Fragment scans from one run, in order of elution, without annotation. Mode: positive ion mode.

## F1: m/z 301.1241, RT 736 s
75.0886 | 8; 137.0712 | 9; 158.1202 | 7; 185.0968 | 8; 265.0448 | 8; 298.3508 | 7; 299.1478 | 11; 299.1935 | 10; 301.1259 | 100

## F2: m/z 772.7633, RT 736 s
226.9504 | 100; 227.9547 | 33; 228.9533 | 22; 265.9640 | 21; 294.9405 | 31; 362.9279 | 56; 430.9103 | 51; 498.9092 | 24; 504.3380 | 20; 511.3391 | 23; 566.8887 | 35; 607.3972 | 20; 634.5490 | 20; 634.8766 | 51; 702.8583 | 21; 721.4788 | 22; 740.1481 | 20; 740.2347 | 21; 758.2465 | 36; 769.4875 | 21; 770.8406 | 25; 772.7675 | 20

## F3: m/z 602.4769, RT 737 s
129.9853 | 3; 158.9675 | 4; 195.0008 | 2; 197.9747 | 2; 226.9536 | 7; 265.9650 | 2; 299.3036 | 3; 327.3048 | 2; 347.2617 | 3; 348.2591 | 4; 362.9274 | 8; 401.9343 | 3; 430.9104 | 3; 438.2429 | 2; 498.8972 | 3; 599.3303 | 3; 599.4430 | 3; 599.4982 | 3; 599.5429 | 3; 599.6089 | 3; 600.5513 | 2; 602.4764 | 100

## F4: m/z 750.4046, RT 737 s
226.9516 | 4; 495.2898 | 4; 683.4328 | 4; 709.3800 | 100; 710.2846 | 5; 710.3822 | 28; 711.3783 | 41; 712.3788 | 17; 713.3777 | 3; 736.7673 | 3; 746.4888 | 3; 746.8469 | 3; 747.0031 | 4; 747.5004 | 3; 747.5664 | 5; 747.7378 | 4; 747.8458 | 7

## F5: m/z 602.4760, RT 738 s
158.9627 | 8; 168.1758 | 3; 171.1050 | 3; 226.9516 | 6; 265.9643 | 6; 278.3268 | 4; 294.9318 | 6; 317.2106 | 5; 327.3025 | 4; 345.2493 | 8; 348.2561 | 7; 349.2501 | 5; 362.9221 | 5; 373.2806 | 12; 430.9204 | 4; 437.2272 | 4; 463.8682 | 4; 599.3287 | 4; 599.4013 | 4; 599.5432 | 4; 600.3494 | 4; 602.4764 | 100

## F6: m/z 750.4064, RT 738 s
226.9488 | 4; 495.2997 | 6; 497.3152 | 3; 693.3484 | 5; 694.3605 | 3; 695.3489 | 3; 709.3796 | 100; 710.3829 | 50; 711.3801 | 45; 712.3831 | 18; 713.3854 | 4; 746.8481 | 5; 747.4943 | 5; 748.6361 | 3; 750.4036 | 3

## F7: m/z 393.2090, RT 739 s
120.9873 | 4; 129.9818 | 3; 149.0230 | 15; 195.1205 | 3; 216.9411 | 4; 226.9521 | 4; 256.9684 | 3; 307.1778 | 3; 318.0827 | 3; 324.8949 | 3; 346.6681 | 3; 353.1720 | 3; 390.1736 | 3; 391.1729 | 6; 391.1855 | 6; 393.2093 | 100

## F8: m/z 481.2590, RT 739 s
170.9774 | 6; 182.0392 | 5; 217.1024 | 5; 226.9534 | 7; 228.0520 | 5; 241.1465 | 7; 389.1540 | 5; 413.2637 | 8; 441.1228 | 7; 441.2998 | 16; 441.3485 | 5; 442.3065 | 4; 461.2827 | 5; 475.1841 | 5; 478.1649 | 5; 478.4870 | 5; 479.2310 | 4; 479.2864 | 7; 481.2617 | 100

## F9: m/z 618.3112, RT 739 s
213.0802 | 7; 260.8850 | 8; 299.1006 | 11; 315.0562 | 100; 315.6613 | 7; 316.0598 | 36; 317.0536 | 80; 333.0657 | 60; 335.0679 | 38; 521.2246 | 60; 522.2266 | 38; 523.2245 | 32; 524.2233 | 16; 537.9556 | 8; 562.2499 | 10; 577.2867 | 71; 578.2895 | 45; 579.2842 | 38; 580.2876 | 15; 615.5643 | 7; 616.3368 | 9; 616.4682 | 7

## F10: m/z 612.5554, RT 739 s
190.1594 | 35; 194.1348 | 38; 226.9534 | 68; 278.2466 | 35; 310.2830 | 57; 338.2658 | 32; 340.9666 | 32; 388.9538 | 35; 419.3444 | 34; 440.9472 | 34; 521.5906 | 44; 529.2207 | 37; 548.5271 | 33; 562.2649 | 37; 565.5707 | 32; 574.5208 | 46; 609.3837 | 40; 609.3954 | 37; 609.6707 | 48; 610.3673 | 37; 610.4056 | 72; 612.5598 | 100

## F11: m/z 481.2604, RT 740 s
116.0520 | 4; 123.1203 | 5; 197.0800 | 6; 214.1131 | 4; 310.9956 | 5; 341.1324 | 5; 345.9056 | 4; 351.1110 | 5; 390.3529 | 5; 397.1337 | 4; 404.9174 | 6; 436.4916 | 4; 438.4647 | 6; 441.2530 | 5; 447.0665 | 4; 453.4815 | 4; 479.1627 | 4; 479.2111 | 5; 479.2498 | 6; 479.4303 | 7; 479.5374 | 5; 481.2621 | 100

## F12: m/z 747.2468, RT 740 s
709.3826 | 100; 710.3845 | 35; 711.3819 | 23; 747.2562 | 4

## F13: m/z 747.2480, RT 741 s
709.3823 | 100; 710.3858 | 33; 711.3811 | 18

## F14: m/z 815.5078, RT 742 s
129.0985 | 8; 150.1305 | 7; 226.9516 | 16; 235.1364 | 8; 270.9982 | 7; 275.0959 | 7; 319.9244 | 7; 327.2241 | 7; 358.8163 | 7; 405.1255 | 7; 430.9127 | 12; 604.4899 | 7; 727.5263 | 7; 744.8571 | 8; 746.4680 | 7; 747.4973 | 12; 751.5313 | 10; 751.6077 | 10; 788.6096 | 7; 811.5707 | 8; 812.5179 | 9; 815.5109 | 100

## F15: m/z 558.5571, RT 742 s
129.9887 | 10; 226.9569 | 10; 284.3324 | 11; 284.9905 | 9; 312.2498 | 10; 326.8749 | 10; 353.1089 | 9; 362.9260 | 11; 383.2291 | 9; 391.1515 | 9; 406.3563 | 13; 436.3044 | 9; 447.3651 | 11; 486.7950 | 9; 513.3224 | 10; 515.0057 | 9; 516.5198 | 14; 535.9086 | 10; 555.4059 | 9; 556.4363 | 17; 556.8623 | 10; 558.5588 | 100

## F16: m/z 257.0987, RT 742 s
137.1438 | 8; 187.0665 | 8; 189.0880 | 9; 190.9069 | 8; 195.1235 | 8; 211.1095 | 8; 225.1373 | 7; 229.1356 | 6; 254.1244 | 7; 255.1152 | 6; 255.1883 | 8; 257.0993 | 100

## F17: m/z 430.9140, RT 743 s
90.9771 | 7; 123.0782 | 7; 129.9908 | 7; 158.9638 | 11; 177.1107 | 6; 226.9505 | 100; 228.9561 | 6; 231.0826 | 6; 289.1208 | 7; 294.9412 | 6; 309.1972 | 7; 361.1760 | 6; 362.9205 | 8; 365.0976 | 7; 365.1546 | 6; 372.1398 | 6; 387.1190 | 6; 415.2516 | 11; 428.2421 | 8; 428.7294 | 6; 429.1879 | 11; 429.3138 | 20

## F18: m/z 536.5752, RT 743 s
147.0687 | 4; 158.9667 | 4; 166.1533 | 4; 226.9471 | 9; 254.2791 | 7; 265.9593 | 7; 266.9636 | 5; 281.0394 | 4; 284.2924 | 22; 291.2092 | 5; 340.3584 | 4; 401.9371 | 4; 436.2955 | 4; 469.3236 | 4; 472.9610 | 4; 494.5270 | 5; 495.5350 | 4; 507.2725 | 5; 517.8544 | 5; 534.3563 | 4; 534.5478 | 9; 536.5747 | 100

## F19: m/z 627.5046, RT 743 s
109.1031 | 9; 216.0822 | 8; 275.1087 | 9; 282.3329 | 12; 308.2880 | 9; 345.2561 | 10; 373.2856 | 50; 374.2820 | 32; 375.2176 | 9; 385.2963 | 11; 399.3031 | 12; 498.9070 | 9; 579.5089 | 13; 623.3891 | 10; 624.3892 | 9; 624.4965 | 9; 624.6187 | 9; 624.6646 | 10; 625.3017 | 9; 625.3755 | 28; 625.6406 | 12; 627.5059 | 100

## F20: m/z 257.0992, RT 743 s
105.9579 | 6; 107.1433 | 4; 170.9358 | 5; 177.0497 | 5; 187.0871 | 5; 189.0139 | 5; 189.0905 | 7; 239.1510 | 6; 255.1181 | 5; 257.1006 | 100

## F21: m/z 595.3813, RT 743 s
120.9917 | 10; 127.0397 | 9; 153.9662 | 9; 217.0085 | 9; 226.9496 | 19; 254.2793 | 17; 284.1878 | 9; 297.3409 | 10; 327.1589 | 9; 356.2197 | 15; 375.2092 | 9; 398.9994 | 11; 525.2852 | 42; 526.2935 | 21; 547.2739 | 10; 551.5377 | 10; 575.8907 | 10; 579.3011 | 9; 592.2923 | 10; 593.3126 | 17; 593.4234 | 23; 595.3811 | 100

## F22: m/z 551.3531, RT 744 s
155.0770 | 8; 158.9649 | 12; 215.0953 | 8; 218.1182 | 10; 226.9573 | 7; 254.2859 | 12; 255.2898 | 8; 281.0461 | 9; 309.0608 | 8; 358.2808 | 8; 360.4388 | 9; 417.1465 | 10; 464.5242 | 10; 481.2606 | 32; 482.2611 | 25; 484.4786 | 13; 503.2485 | 7; 508.5431 | 13; 541.3444 | 12; 548.8559 | 13; 549.6241 | 7; 551.3518 | 100

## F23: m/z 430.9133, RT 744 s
90.9811 | 6; 123.0783 | 6; 127.1521 | 7; 149.0208 | 5; 158.9626 | 11; 186.0815 | 5; 210.0987 | 6; 225.9743 | 5; 226.8338 | 6; 226.9518 | 100; 227.9520 | 5; 239.1422 | 5; 265.9633 | 5; 320.8436 | 7; 362.9754 | 5; 375.2001 | 6; 380.9534 | 5; 428.3101 | 5; 428.7300 | 5; 429.1729 | 8; 429.2366 | 10; 429.3213 | 13

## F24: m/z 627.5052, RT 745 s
117.1028 | 5; 135.0218 | 5; 158.9602 | 6; 163.0486 | 5; 226.9521 | 8; 275.1884 | 5; 312.3026 | 8; 362.9159 | 7; 373.2837 | 33; 374.2892 | 10; 375.2929 | 6; 399.3033 | 12; 419.2105 | 6; 521.5712 | 7; 624.3724 | 10; 624.4427 | 7; 624.6735 | 7; 625.2997 | 9; 625.3910 | 8; 625.4710 | 7; 625.6476 | 8; 627.5068 | 100

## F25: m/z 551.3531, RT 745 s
122.0978 | 10; 132.9806 | 10; 136.1086 | 10; 186.0978 | 17; 221.0411 | 10; 226.9537 | 10; 255.2838 | 11; 335.0067 | 10; 371.1774 | 9; 465.2477 | 10; 468.3073 | 11; 478.4137 | 9; 481.2616 | 40; 482.2631 | 12; 497.4397 | 9; 540.3733 | 10; 548.3415 | 9; 548.3741 | 18; 549.1667 | 9; 549.3201 | 10; 549.5212 | 9; 551.3544 | 100

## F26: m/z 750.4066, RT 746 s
709.3837 | 100; 710.3854 | 47; 711.3832 | 51; 712.3834 | 18; 713.3859 | 3

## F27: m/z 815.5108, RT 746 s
122.0956 | 12; 158.9640 | 11; 226.9528 | 10; 279.1845 | 9; 281.1834 | 10; 297.1184 | 9; 321.2039 | 12; 362.9281 | 12; 386.9826 | 9; 414.3350 | 9; 415.2632 | 9; 472.9072 | 8; 498.3280 | 11; 711.4338 | 9; 751.5536 | 9; 770.1470 | 11; 783.7718 | 9; 784.1786 | 9; 784.2654 | 11; 811.4627 | 11; 812.4604 | 21; 815.5151 | 100

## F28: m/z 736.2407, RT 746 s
129.9911 | 17; 158.9644 | 17; 196.1285 | 11; 226.9534 | 100; 227.9533 | 11; 277.8361 | 12; 305.8716 | 13; 362.9287 | 12; 413.2743 | 11; 430.9176 | 17; 498.9059 | 11; 561.8647 | 11; 566.8751 | 15; 677.5335 | 11; 681.6582 | 11; 700.9829 | 11; 721.7452 | 12; 732.6592 | 14; 733.4369 | 14; 733.5569 | 16; 734.5711 | 24; 736.2415 | 41

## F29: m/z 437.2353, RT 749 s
116.0518 | 3; 129.9812 | 2; 140.1454 | 2; 149.0253 | 3; 226.9477 | 4; 229.0719 | 3; 231.1018 | 3; 252.8658 | 2; 279.1605 | 2; 301.1778 | 3; 302.1820 | 2; 364.1586 | 2; 382.3872 | 3; 388.8632 | 3; 406.2108 | 3; 418.0124 | 2; 434.2890 | 5; 434.3849 | 2; 435.2235 | 5; 435.2708 | 3; 435.3561 | 3; 437.2370 | 100

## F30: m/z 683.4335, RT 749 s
115.0847 | 7; 129.9915 | 11; 171.0606 | 8; 226.9531 | 12; 265.9626 | 7; 291.8546 | 9; 328.0916 | 7; 403.2401 | 8; 419.2421 | 7; 460.8122 | 9; 467.2903 | 11; 477.3770 | 9; 494.5562 | 8; 505.4695 | 8; 548.4660 | 8; 613.3285 | 8; 635.3415 | 11; 637.4250 | 9; 680.6518 | 7; 681.2304 | 9; 681.5369 | 14; 683.4338 | 100

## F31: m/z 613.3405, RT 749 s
158.9623 | 8; 252.8817 | 8; 271.1189 | 8; 282.3165 | 13; 299.0625 | 8; 315.1997 | 8; 340.3124 | 8; 363.2856 | 8; 373.2820 | 12; 387.2910 | 7; 391.1743 | 7; 422.2958 | 9; 462.7325 | 9; 475.8086 | 12; 513.1951 | 9; 542.8314 | 10; 565.5774 | 8; 609.5968 | 8; 609.6824 | 9; 611.3031 | 12; 611.5266 | 8; 613.3380 | 100

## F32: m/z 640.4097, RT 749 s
108.0847 | 17; 199.0907 | 15; 226.9500 | 34; 253.1001 | 16; 265.9634 | 16; 311.9362 | 15; 325.2534 | 18; 328.3512 | 15; 391.1979 | 15; 393.2120 | 16; 396.1854 | 18; 465.8932 | 15; 489.2913 | 16; 569.3089 | 26; 570.3253 | 23; 571.1573 | 15; 619.5880 | 16; 620.5693 | 15; 637.3472 | 19; 637.4070 | 19; 638.4043 | 21; 640.4120 | 100

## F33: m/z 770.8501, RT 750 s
158.9613 | 10; 226.9513 | 100; 362.9272 | 26; 430.9138 | 41; 476.1733 | 8; 495.5627 | 9; 498.9004 | 54; 566.8857 | 36; 567.8894 | 8; 634.8760 | 65; 635.8773 | 19; 702.3745 | 10; 702.8602 | 31; 724.4705 | 9; 736.2396 | 13; 736.7423 | 8; 741.8874 | 8; 747.6857 | 10; 758.7819 | 8; 767.5218 | 9; 768.6089 | 9; 770.8404 | 10

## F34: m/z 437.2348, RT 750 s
149.0350 | 6; 163.0177 | 6; 168.9535 | 5; 174.0094 | 4; 286.3018 | 5; 301.1692 | 5; 311.1739 | 5; 318.1677 | 5; 320.8464 | 5; 321.8597 | 5; 344.7990 | 4; 371.1612 | 4; 389.8450 | 5; 396.1260 | 5; 403.2601 | 5; 406.0707 | 4; 406.2258 | 7; 434.2771 | 5; 435.2143 | 6; 435.2544 | 4; 435.3416 | 5; 437.2346 | 100

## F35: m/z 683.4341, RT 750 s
123.0979 | 7; 150.1255 | 7; 158.9632 | 9; 243.9390 | 7; 285.2454 | 7; 293.1788 | 7; 316.9547 | 7; 347.1534 | 7; 381.2011 | 8; 440.9427 | 8; 447.8948 | 8; 478.8088 | 7; 495.5671 | 7; 594.5123 | 9; 613.3420 | 9; 636.8926 | 7; 638.4858 | 7; 679.5264 | 9; 680.4832 | 12; 681.3681 | 9; 681.4182 | 10; 683.4324 | 100

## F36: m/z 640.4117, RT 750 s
108.0806 | 18; 165.0146 | 18; 252.1606 | 23; 265.9681 | 22; 283.2677 | 37; 296.9462 | 25; 357.2302 | 17; 362.9411 | 21; 375.2058 | 23; 409.1634 | 20; 415.1810 | 22; 432.9137 | 18; 463.2421 | 20; 467.5313 | 18; 483.3224 | 18; 534.8345 | 20; 569.3090 | 26; 570.3225 | 28; 637.4001 | 34; 637.4611 | 33; 638.3810 | 18; 640.4103 | 100

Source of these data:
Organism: Cyanobacteria
Instrument: maXis
Preparation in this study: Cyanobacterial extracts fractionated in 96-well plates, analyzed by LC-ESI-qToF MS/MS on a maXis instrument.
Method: LC-ESI-qToF MS/MS, maXis
Title: Cyanobacteria
